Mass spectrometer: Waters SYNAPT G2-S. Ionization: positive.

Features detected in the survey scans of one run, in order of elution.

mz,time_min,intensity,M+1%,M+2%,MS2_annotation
779.1397,0.58,2.5e3,-,-,
751.2240,0.71,1.5e3,-,-,
721.5036,1.18,5.4e5,45,11,
663.4507,1.18,5.0e5,41,9,
327.0771,1.18,8.7e4,-,-,
701.4061,1.18,7.2e4,46,-,
430.2423,1.25,2.4e5,-,-,
173.0810,1.25,2.5e4,-,-,
459.3049,1.25,8.0e3,-,-,
145.1020,1.25,2.9e3,-,-,
385.2723,1.33,1.5e5,-,-,
556.4394,1.33,3.3e4,-,-,
577.3690,1.33,2.9e4,-,-,
533.3447,1.33,2.3e4,-,-,
503.3317,1.33,1.8e4,-,-,
239.1483,1.33,1.7e4,-,-,
133.0863,1.33,1.7e4,-,-,
329.2077,1.33,1.7e4,-,-,
195.1225,1.33,1.6e4,-,-,
523.3015,1.33,1.3e4,-,-,
177.1119,1.33,1.0e4,-,-,
489.3179,1.33,9.1e3,-,-,
133.0647,1.33,3.5e3,-,-,
102.0921,1.33,2.3e3,-,-,
118.0655,1.33,2.1e3,-,-,
746.5584,1.39,4.1e4,-,-,
811.5143,1.39,3.6e4,-,-,
753.4726,1.39,3.6e4,-,-,
810.5519,1.39,1.3e4,-,-,
608.3845,1.39,3.0e3,-,-,
748.5355,1.47,3.7e4,-,-,
165.0481,1.47,3.6e4,-,-,
133.0765,1.53,2.6e5,-,-,C8H9N2+
791.5540,1.53,1.3e5,50,18,
780.5099,1.53,6.0e4,-,-,
844.5213,1.59,3.5e5,-,-,
575.5005,1.59,2.2e4,41,-,
843.5069,1.59,1.1e4,-,-,
832.5271,1.59,1.1e4,-,-,
848.6154,1.59,4.6e3,-,-,
